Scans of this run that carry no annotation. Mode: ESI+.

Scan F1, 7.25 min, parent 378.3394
**Strong [over 10%]** 378.3344
**Weak [up to 10%]** 77.9236, 121.1049, 153.9324, 192.1428, 195.1224, 240.1464, 280.1316, 281.2919, 311.2644, 359.2806, 362.8198, 372.6845, 376.2697

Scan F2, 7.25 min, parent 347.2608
**Strong [over 10%]** 151.0780, 151.0888, 151.0926, 234.2253, 262.7053, 267.1623, 303.7929, 328.3088, 345.2266

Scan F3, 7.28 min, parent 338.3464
**Strong [over 10%]** 97.0938, 109.1043, 139.1059, 171.0233, 191.1400, 205.1981, 207.2041, 221.2146, 226.2207, 263.2668, 268.2693, 303.3019, 321.3224, 323.2086

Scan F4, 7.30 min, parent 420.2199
**Strong [over 10%]** 181.1254, 191.1814, 239.1500, 240.1557, 279.2131, 295.2006, 297.2728, 339.2849, 342.7355, 378.3340, 379.0930, 387.9041, 418.3016, 420.2151

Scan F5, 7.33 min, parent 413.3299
**Strong [over 10%]** 411.3102, 413.3246
**Weak [up to 10%]** 160.1190, 208.9294, 223.1368, 292.0125, 297.2177, 352.2131, 359.2656, 373.0574, 373.3188, 393.2370, 393.3475, 402.9327

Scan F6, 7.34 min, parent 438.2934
**Strong [over 10%]** 438.2880
**Weak [up to 10%]** 173.1300, 199.1206, 255.0881, 307.1685, 309.6936, 340.2072, 381.2970, 397.0900, 400.1812, 427.7874, 435.2757, 435.8048, 436.3758

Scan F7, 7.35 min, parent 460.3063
**Strong [over 10%]** 175.8587, 219.2125, 320.1784, 325.3207, 339.3253, 340.3273, 399.7633, 449.3092, 457.3511, 457.4145, 458.2789, 458.3491, 458.4209, 460.3030

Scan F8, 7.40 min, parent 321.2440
**Strong [over 10%]** 319.2319, 321.2395
**Weak [up to 10%]** 160.1291, 179.1462, 188.1994, 190.0384, 277.0990, 296.1108, 303.2175, 319.1418

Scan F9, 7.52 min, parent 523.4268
**Strong [over 10%]** 97.0998, 125.1347, 133.0880, 177.1100, 178.1170, 241.2547, 263.2380, 265.1683, 283.2681, 285.2787, 327.2005, 329.3071, 461.2418, 480.3945

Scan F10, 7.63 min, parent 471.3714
**Strong [over 10%]** 166.0887, 463.8994, 468.8028, 469.3806, 471.3658
**Weak [up to 10%]** 174.0634, 188.1008, 193.1400, 221.1407, 295.9636, 397.1971, 451.3414, 468.1222, 469.3233

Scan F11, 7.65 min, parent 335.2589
**Strong [over 10%]** 125.0990, 161.0117, 189.0466, 203.1763, 225.0403, 257.3050, 263.2508, 275.1216, 277.2183, 311.1907, 319.1949, 324.2291, 329.1712, 333.2484

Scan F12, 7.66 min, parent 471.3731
**Strong [over 10%]** 78.0150, 158.0708, 176.9820, 179.0690, 251.1212, 345.0161, 365.1282, 377.8773, 415.3218, 427.3182, 437.1149, 451.3203, 469.3094, 469.3941

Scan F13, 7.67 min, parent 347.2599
**Strong [over 10%]** 261.2688, 345.2388, 347.2548
**Weak [up to 10%]** 76.9046, 103.9363, 174.0687, 217.8328, 224.1337, 264.1006, 301.2179, 323.2194, 325.2009, 327.1672, 344.8055

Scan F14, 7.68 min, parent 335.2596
**Strong [over 10%]** 95.0865, 121.0546, 188.9509, 203.1451, 242.8183, 248.0057, 270.0553, 296.1965, 308.7418, 319.2995, 321.1972, 333.1231, 333.2430, 333.3437

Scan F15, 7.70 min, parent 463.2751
**Strong [over 10%]** 124.0839, 383.3119, 384.3185, 460.3134
**Weak [up to 10%]** 146.0896, 196.8665, 203.1792, 247.2104, 307.2261, 351.1756, 419.1509, 420.3536, 461.1304, 461.3202

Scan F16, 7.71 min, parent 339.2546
**Strong [over 10%]** 172.2226, 185.0080, 202.9892, 257.2412, 272.8849, 293.1834, 297.1700, 301.2144, 302.8711, 314.1642, 337.1989, 337.2646, 337.3240, 339.2533

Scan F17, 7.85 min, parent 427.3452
**Strong [over 10%]** 427.3402
**Weak [up to 10%]** 147.0726, 159.0757, 185.1298, 226.9490, 272.1950, 303.1517, 311.2434, 311.2923, 313.6741, 330.2444, 415.3056, 425.2888, 425.3326

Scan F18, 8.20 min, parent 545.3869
**Strong [over 10%]** 315.0749, 543.4188, 545.3798
**Weak [up to 10%]** 109.0620, 122.0792, 231.0778, 237.0725, 386.2050, 401.3285, 407.4191, 517.8495, 526.3570, 543.1810, 543.2335

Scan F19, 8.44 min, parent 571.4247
**Strong [over 10%]** 237.1674, 268.1390, 301.9608, 332.9549, 390.1963, 470.2343, 486.2135, 568.3829, 568.8875, 569.3863, 571.4162
**Weak [up to 10%]** 256.3132, 567.1677, 569.8485

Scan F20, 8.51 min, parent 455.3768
**Strong [over 10%]** 413.2613, 455.3704
**Weak [up to 10%]** 159.1158, 170.8386, 240.1495, 327.0481, 364.1934, 367.3561, 383.2307, 415.3258, 418.3201, 427.0714, 452.8181, 453.3518

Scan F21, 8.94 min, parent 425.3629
**Strong [over 10%]** 425.3611
**Weak [up to 10%]** 108.0647, 134.9526, 134.9988, 177.1595, 228.2731, 247.0134, 255.1804, 264.1978, 270.9817, 296.3336, 322.6617, 324.3298, 359.1338

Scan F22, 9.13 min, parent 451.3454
**Strong [over 10%]** 89.1057, 133.0863, 213.0395, 221.2825, 315.0036, 333.1581, 381.3010, 381.3316, 449.0940, 449.1952, 451.3390
**Weak [up to 10%]** 318.2013, 337.2605, 365.1165

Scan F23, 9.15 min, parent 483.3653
**Strong [over 10%]** 218.0559, 242.1854, 257.2529, 271.2060, 271.7089, 300.2304, 300.7447, 324.2145, 358.2715, 403.3469, 411.7925, 464.4371, 481.2552, 481.3602

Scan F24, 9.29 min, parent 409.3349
**Strong [over 10%]** 135.0491, 175.1006, 242.0548, 271.0731, 272.0729, 281.2277, 290.2339, 311.1145, 324.7523, 341.1412, 347.0967, 376.0089, 406.8600, 407.3175

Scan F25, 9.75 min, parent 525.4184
**Strong [over 10%]** 522.5973, 525.4109
**Weak [up to 10%]** 197.2353, 213.2228, 221.1642, 252.8904, 255.1677, 330.9574, 392.0818, 519.3770, 522.0149, 522.3506, 523.3118, 523.3938

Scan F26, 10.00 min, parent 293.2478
**Strong [over 10%]** 133.0611, 140.1028, 158.9641, 160.1330, 160.1541, 161.1405, 226.9458, 273.2234, 291.2340, 293.2485
**Weak [up to 10%]** 125.0500, 161.0873

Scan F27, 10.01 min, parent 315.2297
**Strong [over 10%]** 108.0253, 117.1088, 185.0106, 248.9843, 312.3712, 313.2165, 315.2260

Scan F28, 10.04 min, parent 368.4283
**Strong [over 10%]** 189.0523, 250.8723, 325.3304, 329.2421, 366.8379, 368.4259
**Weak [up to 10%]** 150.9742, 165.9838, 200.8172, 268.2729, 282.1740, 301.9646, 302.2067, 366.1369

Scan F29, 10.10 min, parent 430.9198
**Strong [over 10%]** 90.9753, 156.9345, 158.9639, 226.9508, 243.0539, 311.3033, 312.3118, 327.0807, 363.1652, 387.3441, 389.2499, 428.3475, 428.7348, 429.3267

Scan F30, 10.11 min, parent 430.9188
**Strong [over 10%]** 90.9772, 158.9634, 159.9756, 161.8360, 171.9017, 226.9102, 226.9507, 248.0028, 294.9342, 319.0046, 362.9301, 390.3854, 401.3686, 429.3160

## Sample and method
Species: Homo sapiens
Mass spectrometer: maXis
Study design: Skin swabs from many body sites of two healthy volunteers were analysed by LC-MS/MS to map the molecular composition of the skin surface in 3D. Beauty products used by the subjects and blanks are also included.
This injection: method: electrospray ionization (positive), C18 reverse phase, maXis Impact; extract: ethanol-water (1:1); clinical group: healthy; material: skin swab
Title: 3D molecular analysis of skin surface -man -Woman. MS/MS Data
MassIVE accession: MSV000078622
